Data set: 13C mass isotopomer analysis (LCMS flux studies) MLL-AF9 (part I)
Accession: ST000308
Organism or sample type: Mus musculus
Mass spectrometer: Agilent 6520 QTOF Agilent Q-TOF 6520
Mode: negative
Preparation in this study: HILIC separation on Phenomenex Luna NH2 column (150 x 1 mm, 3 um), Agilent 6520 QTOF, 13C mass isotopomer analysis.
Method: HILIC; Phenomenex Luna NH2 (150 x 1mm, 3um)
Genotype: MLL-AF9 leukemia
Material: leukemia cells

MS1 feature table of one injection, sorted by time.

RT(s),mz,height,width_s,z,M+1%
593,620.437,2.7e3,97,-,-
593,330.079,2.1e3,13,-,-
593,425.095,1.3e3,19,-,-
593,306.070,1.2e3,27,-,-
594,256.059,2.4e3,15,-,-
594,189.085,2.2e3,42,-,-
594,391.286,1.9e3,183,-,-
594,423.092,1.8e3,124,-,-
594,129.089,1.6e3,19,-,-
594,868.563,1.4e3,58,-,-
595,599.230,1.3e3,39,-,-
596,368.244,2.0e3,80,-,-
596,678.474,1.6e3,12,-,-
596,626.250,1.6e3,25,2,93
596,850.648,1.5e3,15,-,-
596,271.155,1.5e3,40,-,-
597,193.039,2.7e3,43,-,-
597,296.008,1.9e3,16,-,-
597,716.515,1.4e3,49,-,-
597,283.068,1.4e3,19,-,-
597,702.518,1.4e3,46,-,-
598,217.007,3.6e3,12,-,-
598,443.230,2.0e3,16,-,-
598,656.570,1.2e3,42,-,-
599,634.250,1.5e3,14,-,-
599,333.106,1.2e3,19,-,-
600,219.092,5.5e3,53,-,-
600,872.688,1.4e3,30,-,-
601,646.452,2.5e3,98,-,-
601,347.089,2.3e3,75,-,-
601,257.924,2.3e3,19,-,-
601,218.085,2.1e3,36,-,-
601,389.120,1.6e3,21,-,-
601,171.076,1.3e3,29,-,-
602,210.998,3.3e3,49,-,-
603,740.519,5.4e3,134,1,41
603,248.043,2.0e3,58,-,-
604,162.040,1.4e3,24,-,-
604,176.049,1.3e3,54,-,-
605,754.550,1.3e3,33,-,-
606,766.536,2.1e3,46,-,-
607,332.061,5.0e3,6,-,-
607,143.102,2.1e3,28,-,-
607,239.006,1.2e3,6,-,-
607,649.471,1.2e3,42,-,-
608,175.047,5.7e3,44,-,-
608,194.037,3.6e3,45,-,-
608,288.067,2.0e3,50,-,-
608,401.047,1.6e3,39,-,-
608,276.049,1.4e3,43,-,-
609,281.113,1.5e3,44,-,-
610,272.006,4.0e3,22,-,-
610,334.058,1.9e3,37,-,-
610,758.456,1.4e3,7,-,-
610,359.122,1.2e3,22,-,-
611,345.089,5.0e3,121,-,-
611,332.064,4.5e3,35,-,-
611,274.051,4.2e3,126,-,-
611,871.686,2.1e3,193,-,-
612,331.107,2.9e3,40,-,-
612,744.550,2.3e3,112,1,50
612,303.076,1.3e3,39,-,-
613,316.059,1.6e3,5,-,-
613,850.642,1.3e3,58,-,-
614,140.011,3.3e3,23,-,-
615,306.075,1.7e3,47,-,-
615,260.918,1.6e3,14,-,-
615,333.092,1.4e3,21,-,-
615,598.282,1.4e3,39,-,-
615,445.221,1.3e3,24,-,-
615,598.537,1.3e3,47,-,-
616,465.143,2.7e3,22,-,-
616,151.059,1.6e3,37,-,-
617,263.074,4.8e3,47,-,-
617,383.113,3.2e3,31,1,25
617,330.123,1.8e3,24,-,-
617,195.032,1.5e3,51,-,-
617,390.130,1.4e3,68,-,-
617,674.483,1.2e3,27,-,-
618,577.497,5.3e3,105,-,-
618,188.075,2.4e3,55,-,-
618,770.532,2.0e3,80,-,-
618,155.059,1.7e3,7,-,-
618,351.111,1.6e3,46,-,-
618,306.071,1.6e3,12,-,-
618,580.080,1.5e3,31,-,-
618,237.087,1.3e3,49,-,-
619,388.131,2.9e3,70,-,-
619,233.925,1.7e3,28,-,-
619,773.531,1.3e3,6,-,-
620,443.234,1.9e3,10,-,-
620,248.043,1.7e3,4,-,-
620,290.070,1.5e3,20,-,-
620,114.022,1.2e3,11,-,-
621,678.472,1.5e3,14,-,-
622,260.920,1.8e3,19,-,-
622,671.464,1.6e3,61,-,-
622,155.062,1.5e3,10,-,-
622,195.033,1.4e3,39,-,-
622,134.047,1.3e3,36,-,-
623,316.062,1.5e3,8,-,-
623,289.066,1.3e3,5,-,-
624,111.009,2.8e3,53,-,-
625,331.105,3.5e3,13,-,-
625,578.503,2.1e3,99,-,-
626,723.514,2.6e3,240,1,39
626,330.080,2.3e3,15,-,-
626,326.032,1.8e3,6,-,-
626,313.907,1.4e3,42,-,-
627,198.953,2.3e3,72,-,-
627,289.059,1.3e3,8,-,-
627,820.580,1.2e3,32,-,-
628,811.531,2.2e3,84,1,39
628,445.132,1.8e3,52,-,-
629,329.092,3.0e3,71,-,-
629,242.075,1.8e3,9,-,-
629,797.545,1.6e3,54,-,-
629,304.063,1.2e3,19,-,-
630,256.088,3.9e3,29,-,-
630,161.841,2.0e3,46,-,-
630,423.094,1.6e3,34,-,-
630,422.108,1.3e3,11,-,-
630,208.030,1.3e3,16,-,-
632,256.093,3.5e3,15,-,-
632,143.106,2.1e3,172,-,-
632,248.043,1.9e3,58,-,-
632,267.096,1.8e3,37,-,-
632,372.134,1.3e3,90,-,-
632,517.148,1.2e3,26,-,-
633,768.532,4.3e3,206,-,-
633,317.094,1.8e3,63,-,-
633,390.125,1.5e3,6,-,-
634,465.147,2.5e3,13,1,41
634,242.077,1.8e3,12,-,-
634,878.449,1.5e3,26,-,-
634,678.477,1.4e3,26,-,-
635,432.121,1.7e3,18,-,-
635,389.120,1.4e3,24,-,-
635,205.080,1.3e3,31,-,-
636,356.993,1.5e3,55,-,-
637,722.511,5.1e3,247,-,-
637,239.003,2.4e3,59,-,-
638,769.536,2.1e3,82,-,-
638,316.066,1.3e3,9,-,-
639,396.140,3.3e3,26,-,-
639,326.037,1.7e3,26,-,-
641,288.908,2.8e3,45,-,-
641,780.546,2.3e3,23,-,-
644,207.068,2.3e3,120,-,-
644,289.064,1.3e3,10,-,-
644,303.080,1.3e3,9,-,-
645,465.152,2.2e3,16,-,-
645,292.890,1.9e3,32,-,-
645,307.113,1.8e3,36,-,-
645,209.934,1.3e3,31,-,-
645,317.098,1.3e3,21,-,-
646,316.979,1.4e3,36,-,-
648,234.922,2.4e3,42,-,-
648,310.901,1.3e3,32,-,-
655,758.418,2.7e3,26,-,-
656,775.904,4.8e3,22,2,91
656,326.035,1.5e3,32,-,-
657,877.440,2.0e3,12,-,-
657,192.036,1.2e3,9,-,-
657,289.058,1.2e3,8,-,-
658,757.914,2.6e3,23,-,-
658,465.143,2.0e3,12,-,-
661,758.918,1.4e3,21,2,53
663,271.098,1.5e3,84,-,-
664,877.444,2.2e3,22,2,102
664,223.020,1.5e3,14,-,-
664,210.969,1.4e3,6,-,-
665,94.925,4.2e3,49,-,-
665,386.716,1.4e3,9,-,-
665,562.587,1.4e3,30,-,-
666,208.844,1.7e3,42,-,-
667,345.090,1.8e3,26,-,-
668,446.668,1.5e3,34,-,-
668,299.008,1.3e3,15,-,-
669,324.760,1.4e3,39,-,-
670,272.794,2.7e3,41,-,-
670,142.020,2.1e3,50,-,-
670,502.631,2.0e3,31,-,-
671,326.758,2.7e3,37,-,-
671,444.672,2.2e3,36,-,-
671,118.969,1.9e3,43,-,-
671,500.634,1.6e3,31,-,-
671,504.628,1.6e3,38,-,-
672,878.946,1.4e3,33,-,-
673,560.589,1.7e3,30,-,-
673,558.594,1.3e3,31,-,-
674,116.972,4.6e3,45,-,-
674,152.882,4.2e3,48,-,-
674,328.755,2.2e3,39,-,-
674,442.675,2.1e3,33,-,-
674,223.021,1.3e3,8,-,-
675,210.841,2.2e3,47,-,-
675,820.568,1.4e3,16,-,-
675,212.838,1.3e3,40,-,-
675,384.715,1.2e3,27,-,-
676,150.885,4.2e3,51,-,-
676,197.807,1.6e3,98,-,-
678,399.052,1.5e3,17,-,-
678,380.904,1.2e3,35,-,-
681,445.129,1.4e3,13,-,-
682,154.879,1.5e3,54,-,-
684,792.570,2.7e3,183,-,-
684,194.954,1.4e3,38,-,-
684,438.213,1.2e3,12,-,-
685,334.125,1.7e3,21,-,-
686,380.255,5.0e3,12,1,33
686,772.501,1.6e3,39,-,-
686,271.101,1.2e3,15,-,-
691,329.921,2.3e3,132,-,-
693,818.589,4.4e3,177,-,-
693,465.150,1.8e3,30,-,-
693,852.506,1.6e3,135,-,-
693,797.538,1.6e3,11,-,-
696,332.915,4.0e3,140,1,20
696,261.056,1.7e3,98,-,-
696,329.093,1.4e3,15,-,-
697,260.918,3.5e3,134,-,-
697,331.100,1.8e3,28,-,-
698,345.088,1.8e3,17,-,-
698,380.909,1.3e3,8,-,-
700,161.055,1.6e3,17,-,-
701,267.071,1.5e3,12,-,-
703,198.953,2.4e3,110,-,-
704,165.039,3.0e3,11,-,-
706,287.911,1.4e3,28,-,-
707,303.001,2.6e3,9,-,-
707,171.005,1.5e3,8,-,-
708,191.066,4.3e3,9,1,16
708,214.913,2.2e3,96,-,-
709,232.092,1.6e3,8,-,-
710,233.075,2.7e3,8,-,-
710,550.645,1.2e3,17,-,-
711,218.076,1.3e3,9,-,-
712,179.055,4.9e3,9,-,-
713,1066.323,1.7e3,18,1,47
713,255.820,1.3e3,66,-,-
714,288.908,4.0e3,37,-,-
714,364.888,1.9e3,36,1,33
714,376.999,1.7e3,10,-,-
714,257.818,1.4e3,75,-,-
715,292.890,2.8e3,34,1,27
715,819.593,2.4e3,168,-,-
715,310.900,2.0e3,26,-,-
715,298.029,1.9e3,12,-,-
715,854.504,1.4e3,82,-,-
715,793.574,1.4e3,148,-,-
715,177.037,1.3e3,10,-,-
716,234.922,3.2e3,85,-,-
716,331.918,2.4e3,136,-,-
718,233.924,3.9e3,34,-,-
719,252.054,1.9e3,9,-,-
719,772.510,1.3e3,22,-,-
720,331.102,1.6e3,12,-,-
720,330.082,1.5e3,23,-,-
722,619.432,1.3e3,85,-,-
724,669.455,2.1e3,16,1,54
724,821.569,1.5e3,77,1,81
724,378.239,1.3e3,11,-,-
724,235.180,1.3e3,75,-,-
725,797.547,1.8e3,48,-,-
726,174.954,1.5e3,46,-,-
729,134.893,1.8e3,102,-,-
730,299.022,5.1e3,9,1,13
730,327.042,2.2e3,5,-,-
731,797.548,2.0e3,57,-,-
732,328.059,2.3e3,8,-,-
733,197.806,2.0e3,77,-,-
733,330.078,1.7e3,13,-,-
733,887.563,1.6e3,58,1,63
735,367.242,2.8e3,57,-,-
735,772.513,1.2e3,38,-,-
736,507.205,2.0e3,10,1,28
736,465.156,1.9e3,14,-,-
737,444.131,3.0e3,50,1,45
738,171.137,1.3e3,62,-,-
740,259.920,4.6e3,141,-,-
740,356.995,1.3e3,12,-,-
740,380.904,1.2e3,53,-,-
741,820.576,1.8e3,117,1,72
741,317.094,1.3e3,29,-,-
742,314.904,3.8e3,123,-,-
742,326.037,1.5e3,14,-,-
743,276.931,3.8e3,140,-,-
743,209.933,1.5e3,70,-,-
744,288.908,3.6e3,47,-,-
744,292.891,2.0e3,40,-,-
744,324.093,1.7e3,9,-,-
745,330.082,1.7e3,10,-,-
745,821.566,1.4e3,13,-,-
746,207.070,1.8e3,16,-,-
746,778.555,1.4e3,38,-,-
747,249.031,5.3e3,56,-,-
747,423.092,1.3e3,45,-,-
748,282.064,1.7e3,10,-,-
748,747.518,1.3e3,7,-,-
748,674.198,1.3e3,123,-,-
749,196.902,2.0e3,94,-,-
750,635.224,3.6e3,11,-,-
750,347.088,1.7e3,42,-,-
750,276.048,1.4e3,48,-,-
750,469.000,1.2e3,8,-,-
751,288.059,3.0e3,11,-,-
751,151.026,3.0e3,10,-,-
751,231.062,1.7e3,36,-,-
751,174.988,1.3e3,39,-,-
751,372.133,1.3e3,77,-,-
751,613.394,1.3e3,15,-,-
751,391.025,1.2e3,11,-,-
752,168.912,1.4e3,137,-,-
753,274.139,3.0e3,15,-,-
754,313.907,2.6e3,100,-,-
754,283.263,2.4e3,99,-,-
754,211.077,1.5e3,32,-,-
754,170.908,1.3e3,16,-,-
755,335.901,1.9e3,50,-,-
755,306.074,1.4e3,50,-,-
755,317.096,1.4e3,18,-,-
755,369.239,1.3e3,85,-,-
755,739.510,1.2e3,74,-,-
756,635.223,4.0e3,33,-,-
756,331.099,2.5e3,7,-,-
756,330.079,1.8e3,21,-,-
756,113.023,1.7e3,7,-,-
756,326.033,1.3e3,23,-,-
757,327.031,2.5e3,31,-,-
757,529.285,1.3e3,16,-,-
758,388.130,2.2e3,69,-,-
758,399.049,1.4e3,11,-,-
758,390.128,1.4e3,43,-,-
759,209.079,2.8e3,41,-,-
759,515.274,1.2e3,6,-,-
760,796.544,4.1e3,230,-,-
760,174.955,1.8e3,29,-,-
762,585.361,1.7e3,16,1,39
762,297.025,1.2e3,25,-,-
765,338.896,1.4e3,55,-,-
765,472.246,1.3e3,41,-,-
767,165.041,1.6e3,10,-,-
767,364.891,1.2e3,14,-,-
768,356.992,1.9e3,51,-,-
769,515.280,1.5e3,57,-,-
769,303.077,1.3e3,75,-,-
769,270.940,1.3e3,24,-,-
770,136.935,2.5e3,89,-,-
770,470.253,2.2e3,46,-,-
770,522.110,1.5e3,37,-,-
774,161.841,3.5e3,49,-,-
774,148.862,2.5e3,79,-,-
774,128.898,1.4e3,16,-,-
774,317.097,1.3e3,15,-,-
774,163.838,1.3e3,39,-,-
774,310.903,1.2e3,16,-,-
775,210.931,5.0e3,81,-,-
775,192.957,4.4e3,205,-,-
775,331.102,2.4e3,45,-,-
775,337.896,1.9e3,51,-,-
775,209.932,1.6e3,14,-,-
775,580.256,1.4e3,50,-,-
776,159.844,3.6e3,54,-,-
776,173.956,1.9e3,28,-,-
777,327.034,2.4e3,8,1,22
777,579.077,1.5e3,40,-,-
777,347.088,1.5e3,5,-,-
777,317.093,1.5e3,5,-,-
777,194.954,1.4e3,55,-,-
777,261.053,1.3e3,7,-,-
777,557.330,1.3e3,12,-,-
778,345.089,3.2e3,76,-,-
778,399.050,1.7e3,17,-,-
779,389.118,1.3e3,26,-,-
781,211.969,3.4e3,8,-,-
782,805.982,5.7e3,5,-,-
782,458.034,2.2e3,5,-,-
782,229.997,2.0e3,8,-,-
782,345.011,1.8e3,6,-,-
782,705.988,1.4e3,5,-,-
783,71.014,5.7e3,8,-,-
783,207.950,4.3e3,8,-,-
783,436.051,4.1e3,6,-,-
783,309.029,3.2e3,6,-,-
783,891.608,2.5e3,8,1,51
784,154.011,2.7e3,8,-,-
784,640.279,1.8e3,87,1,35
784,263.912,1.2e3,8,-,-
785,450.066,2.6e3,5,-,-
786,323.046,3.2e3,6,-,-
786,674.203,1.5e3,42,1,31
787,635.245,2.9e3,12,-,-
787,619.236,1.6e3,52,-,-
787,652.212,1.5e3,52,1,24
790,522.066,2.3e3,7,-,-
790,129.090,1.4e3,36,-,-
790,516.049,1.4e3,10,-,-
791,244.012,2.9e3,9,-,-
791,905.623,2.6e3,9,1,50
